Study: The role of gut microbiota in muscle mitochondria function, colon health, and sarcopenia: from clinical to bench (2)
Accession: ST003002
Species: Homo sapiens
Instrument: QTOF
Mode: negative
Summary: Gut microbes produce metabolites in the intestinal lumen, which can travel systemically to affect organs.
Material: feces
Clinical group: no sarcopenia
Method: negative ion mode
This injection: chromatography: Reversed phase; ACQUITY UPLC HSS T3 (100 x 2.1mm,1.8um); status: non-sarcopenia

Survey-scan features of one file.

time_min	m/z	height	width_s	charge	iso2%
4.44	401.124	3.8e2	4	-	-
4.45	359.077	1.1e3	4	-	-
4.45	329.102	8.1e2	4	-	-
4.45	345.134	5.3e2	3	-	-
4.45	359.207	4.6e2	35	-	-
4.45	401.087	4.1e2	2	-	-
4.45	279.123	4.1e2	2	-	-
4.45	201.025	2.6e2	8	-	-
4.46	343.212	1.1e3	14	-	-
4.46	269.139	4.2e2	8	-	-
4.46	271.061	3.9e2	5	-	-
4.46	201.889	3.9e2	7	-	-
4.47	357.136	7.3e2	4	-	-
4.47	487.236	6.5e2	3	-	-
4.47	267.030	5.5e2	12	-	-
4.47	313.071	5.2e2	4	-	-
4.47	322.130	4.0e2	2	-	-
4.47	243.898	3.8e2	10	-	-
4.47	237.076	3.4e2	3	-	-
4.48	444.186	1.2e3	3	1	-
4.48	479.158	6.6e2	2	-	-
4.48	417.167	6.3e2	2	-	-
4.49	220.115	7.9e2	3	-	-
4.49	185.118	5.6e2	5	-	-
4.49	203.129	4.2e2	2	-	-
4.49	280.124	4.2e2	2	-	-
4.49	443.061	4.0e2	16	-	-
4.50	121.029	1.4e3	4	-	-
4.51	225.927	8.7e2	10	-	-
4.51	312.144	7.9e2	6	-	-
4.51	144.045	7.7e2	3	-	-
4.51	609.328	7.4e2	5	-	-
4.51	331.119	5.1e2	5	-	-
4.51	222.831	4.9e2	23	-	-
4.51	324.114	4.2e2	3	-	-
4.51	231.124	4.1e2	5	-	-
4.51	158.847	3.7e2	21	-	-
4.51	166.866	3.3e2	7	-	-
4.51	233.138	2.8e2	5	-	-
4.52	445.077	6.3e2	9	-	-
